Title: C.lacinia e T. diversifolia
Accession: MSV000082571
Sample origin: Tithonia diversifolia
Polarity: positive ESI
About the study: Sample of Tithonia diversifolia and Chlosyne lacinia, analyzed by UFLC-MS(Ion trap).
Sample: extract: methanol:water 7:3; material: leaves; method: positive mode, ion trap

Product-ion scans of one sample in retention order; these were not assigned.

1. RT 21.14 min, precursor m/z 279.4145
m/z 149.1503 | 48; 161.1793 | 5; 187.1795 | 4; 191.1647 | 8; 197.1171 | 4; 199.1170 | 2; 201.1092 | 35; 205.1328 | 8; 205.2578 | 2; 219.1302 | 100; 220.1792 | 3; 223.1483 | 3; 243.2733 | 7; 249.0858 | 6.

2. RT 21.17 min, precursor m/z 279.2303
m/z 149.1130 | 57; 173.1483 | 4; 201.1279 | 16; 205.0672 | 12; 215.1549 | 6; 219.1376 | 100.

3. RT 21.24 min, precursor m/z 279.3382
m/z 149.1523 | 33; 151.1483 | 3; 167.1407 | 3; 169.1795 | 3; 201.0847 | 15; 205.1408 | 11; 215.2601 | 4; 219.1379 | 100; 243.1168 | 5.

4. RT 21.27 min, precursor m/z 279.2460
m/z 149.1307 | 53; 160.2105 | 6; 171.0230 | 2; 201.1317 | 25; 205.0353 | 12; 219.1644 | 100; 220.1792 | 3; 242.2733 | 3.

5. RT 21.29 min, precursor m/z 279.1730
m/z 149.1167 | 31; 173.0668 | 2; 187.1171 | 3; 201.2130 | 8; 205.1863 | 14; 219.1125 | 100; 221.0237 | 2; 261.3011 | 5.

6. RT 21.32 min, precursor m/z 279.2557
m/z 149.1115 | 28; 167.1479 | 2; 201.1118 | 18; 205.1412 | 10; 219.1098 | 100.

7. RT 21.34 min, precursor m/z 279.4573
m/z 149.1264 | 42; 173.1168 | 2; 201.1341 | 18; 205.1385 | 15; 219.1353 | 100; 240.0548 | 2; 261.1615 | 7.

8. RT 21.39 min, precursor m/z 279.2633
m/z 149.1423 | 60; 170.9605 | 4; 196.7733 | 4; 201.1513 | 22; 205.1658 | 28; 219.1017 | 100; 233.2059 | 8; 243.1483 | 6; 261.3037 | 3.

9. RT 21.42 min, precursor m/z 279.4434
m/z 149.0903 | 28; 201.1414 | 17; 205.1174 | 20; 219.1568 | 100; 261.2379 | 4.

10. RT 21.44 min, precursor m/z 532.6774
m/z 173.2247 | 4; 243.2745 | 22; 261.2894 | 33; 263.3181 | 5; 335.3507 | 21; 353.3518 | 100; 387.2108 | 2; 405.2783 | 2; 461.3177 | 2; 497.4317 | 16.

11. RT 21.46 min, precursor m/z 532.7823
m/z 149.1956 | 2; 173.2256 | 3; 243.2693 | 32; 245.2631 | 3; 261.2830 | 29; 279.2521 | 2; 317.2566 | 4; 335.3487 | 27; 353.3448 | 100; 461.3277 | 5; 479.3624 | 3; 497.4144 | 14.

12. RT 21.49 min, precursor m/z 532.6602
m/z 163.1809 | 3; 173.1993 | 6; 177.2049 | 2; 189.2115 | 2; 261.3004 | 32; 317.2446 | 5; 335.3200 | 26; 353.3497 | 100; 369.2733 | 2; 375.3047 | 2; 405.3173 | 6; 479.2110 | 3; 497.4261 | 12.

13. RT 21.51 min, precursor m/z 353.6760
m/z 131.1722 | 11; 133.1483 | 4; 175.2111 | 5; 179.0233 | 4; 183.1546 | 7; 187.2066 | 2; 201.2275 | 8; 208.2420 | 4; 221.2537 | 5; 229.1848 | 20; 245.2586 | 5; 247.1981 | 3; 261.2995 | 100; 262.2108 | 4; 263.3110 | 5; 265.1482 | 3; 277.2419 | 3; 279.2969 | 5; 291.2710 | 3; 293.3292 | 13; 297.2735 | 3; 317.3824 | 4; 335.3614 | 30.

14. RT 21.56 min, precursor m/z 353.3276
m/z 105.0904 | 7; 133.1481 | 8; 143.1100 | 7; 147.1710 | 5; 149.1215 | 12; 159.1805 | 21; 165.1795 | 11; 173.1808 | 8; 177.2245 | 4; 183.2108 | 5; 187.2264 | 19; 189.1480 | 8; 201.1336 | 22; 211.1152 | 11; 219.1642 | 9; 229.1747 | 40; 233.2730 | 3; 243.2455 | 26; 245.2811 | 8; 247.2582 | 18; 261.3177 | 100; 263.2701 | 26; 265.2299 | 17; 267.1797 | 12; 299.2852 | 5; 317.3406 | 6; 329.3461 | 9; 335.3494 | 24.

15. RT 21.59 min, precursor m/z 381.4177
m/z 141.1232 | 4; 171.1794 | 5; 173.2121 | 6; 175.1382 | 6; 179.1172 | 9; 181.1636 | 33; 187.2114 | 21; 189.0978 | 4; 197.2308 | 44; 198.1169 | 4; 199.2351 | 10; 201.1959 | 18; 203.1481 | 6; 207.2106 | 8; 215.1578 | 57; 217.2501 | 6; 221.1150 | 8; 225.1799 | 43; 233.1845 | 29; 243.1627 | 94; 247.1561 | 17; 257.1602 | 8; 261.1804 | 100; 275.2094 | 32; 279.1570 | 20; 293.2397 | 20; 333.2108 | 6; 363.2112 | 10.

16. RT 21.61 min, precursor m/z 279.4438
m/z 149.1515 | 38; 201.1557 | 15; 205.1357 | 17; 219.0911 | 100; 243.0865 | 2.

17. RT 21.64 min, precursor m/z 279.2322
m/z 149.1472 | 99; 200.1796 | 5; 201.1430 | 48; 204.8699 | 10; 205.1260 | 23; 219.0894 | 100; 223.1168 | 6; 247.3046 | 8; 261.2197 | 8.

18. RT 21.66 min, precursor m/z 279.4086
m/z 149.1046 | 37; 187.2421 | 3; 201.1319 | 19; 205.0921 | 20; 219.1358 | 100.

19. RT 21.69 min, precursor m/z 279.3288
m/z 149.0965 | 43; 173.1795 | 2; 197.2105 | 5; 201.1883 | 17; 205.1324 | 19; 219.1362 | 100; 222.2420 | 3; 232.2733 | 2; 233.2424 | 3.

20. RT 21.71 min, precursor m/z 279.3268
m/z 149.1329 | 30; 201.0944 | 12; 205.1249 | 16; 219.1449 | 100; 243.1482 | 3; 261.2348 | 5.

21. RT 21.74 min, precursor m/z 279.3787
m/z 149.0939 | 33; 201.1071 | 11; 204.7708 | 7; 205.1128 | 17; 215.2421 | 2; 219.0954 | 100; 243.2418 | 3.

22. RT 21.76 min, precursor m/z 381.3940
m/z 143.1447 | 7; 145.0808 | 6; 147.1051 | 8; 159.1847 | 7; 169.1829 | 16; 179.1841 | 13; 181.1368 | 17; 183.1500 | 9; 187.1891 | 15; 191.1996 | 7; 197.1532 | 35; 199.1602 | 22; 201.1412 | 7; 205.1168 | 9; 215.1729 | 76; 219.0836 | 5; 221.1935 | 7; 225.1861 | 29; 229.2604 | 12; 233.1308 | 8; 243.1626 | 100; 247.1549 | 8; 261.1899 | 69; 275.2516 | 18; 279.2120 | 15; 293.2216 | 12; 358.1198 | 4; 364.0318 | 4.

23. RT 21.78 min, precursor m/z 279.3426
m/z 149.1310 | 27; 173.2208 | 2; 201.1556 | 19; 205.0878 | 24; 219.1395 | 100; 219.9922 | 2.

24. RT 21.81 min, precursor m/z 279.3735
m/z 149.1224 | 35; 201.1162 | 17; 205.1881 | 17; 219.1242 | 100; 220.2349 | 2.

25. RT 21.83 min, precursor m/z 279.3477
m/z 149.1090 | 65; 187.1476 | 2; 190.9921 | 3; 201.1516 | 14; 202.1794 | 6; 205.0107 | 27; 219.1355 | 100; 223.2420 | 7; 233.1483 | 6.

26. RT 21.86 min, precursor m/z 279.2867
m/z 149.1323 | 31; 201.1287 | 14; 201.2576 | 3; 204.8033 | 2; 205.1789 | 9; 219.1435 | 100.

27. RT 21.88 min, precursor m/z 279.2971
m/z 149.1117 | 48; 159.0853 | 3; 191.1481 | 4; 201.1812 | 22; 204.8030 | 5; 205.1648 | 19; 219.1399 | 100; 223.1487 | 3; 237.2417 | 3; 260.3043 | 4.

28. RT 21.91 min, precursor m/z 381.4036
m/z 135.1730 | 5; 149.1434 | 5; 161.1137 | 6; 163.1672 | 11; 165.1416 | 5; 167.1483 | 6; 171.1233 | 11; 175.1171 | 6; 179.1257 | 12; 181.1538 | 44; 187.0961 | 13; 189.1841 | 6; 197.1722 | 50; 201.1608 | 23; 215.1877 | 69; 219.1272 | 8; 225.1820 | 44; 229.1219 | 9; 233.1169 | 6; 243.2042 | 100; 247.1603 | 9; 257.1260 | 5; 261.1741 | 66; 275.2195 | 20; 279.2382 | 19; 293.1611 | 10; 346.1795 | 6; 363.3830 | 5.

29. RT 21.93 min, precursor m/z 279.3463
m/z 149.0910 | 35; 167.1482 | 2; 173.1104 | 4; 201.1110 | 24; 205.1017 | 16; 215.1992 | 7; 219.1228 | 100; 221.2271 | 5; 223.2109 | 2; 243.1797 | 4.

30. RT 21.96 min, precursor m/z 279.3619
m/z 149.1591 | 41; 150.1793 | 3; 201.1246 | 24; 205.1514 | 15; 219.1209 | 100; 223.1350 | 6; 261.2243 | 5.

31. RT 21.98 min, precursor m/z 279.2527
m/z 149.1190 | 57; 201.0721 | 14; 205.0760 | 20; 219.1322 | 100; 223.2676 | 6; 243.1737 | 4; 261.1830 | 4.

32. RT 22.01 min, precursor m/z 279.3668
m/z 149.1215 | 45; 201.1208 | 17; 205.1345 | 21; 215.0859 | 3; 219.1621 | 100; 243.2418 | 2; 261.1836 | 3.

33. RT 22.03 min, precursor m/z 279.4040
m/z 149.0772 | 34; 201.1119 | 15; 205.1039 | 13; 219.1450 | 100; 261.1906 | 3.

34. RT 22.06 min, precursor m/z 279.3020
m/z 109.0392 | 4; 149.1350 | 31; 191.1282 | 10; 201.1069 | 28; 203.0858 | 3; 204.8422 | 6; 205.1730 | 12; 219.1381 | 100; 243.2419 | 3.

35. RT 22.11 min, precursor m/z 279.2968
m/z 107.1484 | 3; 149.1333 | 48; 201.1487 | 19; 205.0724 | 28; 205.2379 | 5; 219.1226 | 100; 223.1792 | 3.

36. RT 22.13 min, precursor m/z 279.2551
m/z 143.0545 | 2; 149.1227 | 16; 201.1142 | 16; 205.0756 | 12; 219.0806 | 100; 261.0639 | 2; 263.1481 | 2; 267.8046 | 4.

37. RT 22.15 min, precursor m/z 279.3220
m/z 149.1340 | 61; 201.0753 | 18; 201.2197 | 4; 204.8382 | 4; 205.2488 | 9; 205.9049 | 3; 209.1795 | 4; 218.2733 | 5; 219.1605 | 100; 223.1866 | 13; 225.2096 | 2; 261.2646 | 11.

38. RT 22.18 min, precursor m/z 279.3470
m/z 149.1365 | 38; 173.1796 | 4; 201.1613 | 8; 205.1647 | 23; 215.1794 | 2; 219.1365 | 100; 220.0235 | 5; 233.1806 | 3.

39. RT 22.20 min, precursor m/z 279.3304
m/z 142.1776 | 5; 149.1096 | 36; 167.0857 | 2; 201.1145 | 22; 205.1284 | 23; 219.1073 | 100; 223.2630 | 5; 262.1171 | 3.

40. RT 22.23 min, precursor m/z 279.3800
m/z 149.1182 | 26; 171.0231 | 4; 201.1578 | 16; 205.1423 | 25; 219.1381 | 100; 267.7734 | 5.

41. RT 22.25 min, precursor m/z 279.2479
m/z 149.1157 | 70; 153.1483 | 3; 201.1479 | 18; 205.1130 | 8; 215.1792 | 5; 219.1418 | 100; 221.1482 | 8; 264.2732 | 3; 267.2111 | 2.

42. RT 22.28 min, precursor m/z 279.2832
m/z 149.1142 | 100; 165.0858 | 3; 166.1169 | 4; 167.1053 | 5; 201.0478 | 18; 205.1494 | 24; 207.2413 | 3; 219.0996 | 99; 222.2101 | 4; 243.2418 | 4; 250.8354 | 3; 261.1173 | 6.

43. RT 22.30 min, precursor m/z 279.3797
m/z 149.1436 | 40; 201.1234 | 31; 205.0874 | 14; 219.1433 | 100; 225.0544 | 3; 261.2340 | 6.

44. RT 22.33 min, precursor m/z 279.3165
m/z 133.1477 | 2; 149.1141 | 54; 167.0546 | 2; 173.1086 | 3; 191.1796 | 3; 193.0545 | 5; 201.1435 | 21; 205.1146 | 21; 219.1264 | 100; 220.1200 | 4; 223.0645 | 6; 261.1732 | 4; 263.1478 | 3.

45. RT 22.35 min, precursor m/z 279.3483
m/z 145.1483 | 3; 149.1200 | 68; 179.1792 | 2; 201.1731 | 24; 205.1283 | 31; 219.1279 | 100; 221.1482 | 4; 223.2107 | 4; 237.0338 | 3; 238.2140 | 5; 243.2020 | 11.

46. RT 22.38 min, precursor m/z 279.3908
m/z 149.0964 | 42; 201.0790 | 21; 204.2419 | 3; 205.1283 | 22; 219.1407 | 100; 221.0542 | 3.

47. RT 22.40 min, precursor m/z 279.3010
m/z 149.1420 | 32; 167.0672 | 4; 190.0269 | 3; 201.1150 | 12; 204.8120 | 3; 205.1175 | 10; 205.2638 | 2; 217.1792 | 3; 219.1479 | 100; 220.1795 | 5; 222.1481 | 4; 223.1976 | 8; 261.3047 | 2.

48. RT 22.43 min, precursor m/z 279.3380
m/z 149.1194 | 56; 201.1180 | 14; 205.1430 | 15; 218.2419 | 4; 219.1156 | 100; 237.1794 | 5.

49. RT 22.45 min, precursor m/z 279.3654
m/z 149.1019 | 37; 163.2106 | 6; 191.1479 | 5; 201.1073 | 10; 205.1729 | 21; 219.1268 | 100; 221.2728 | 2; 223.1286 | 3; 225.1482 | 3; 242.0858 | 4.

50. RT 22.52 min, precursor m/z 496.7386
m/z 184.1216 | 30; 185.1792 | 2; 313.3357 | 3; 414.3670 | 3; 478.4690 | 100; 479.4554 | 26.

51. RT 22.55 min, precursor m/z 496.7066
m/z 184.1476 | 51; 388.4621 | 4; 478.4206 | 100; 478.6823 | 3; 479.4471 | 26.
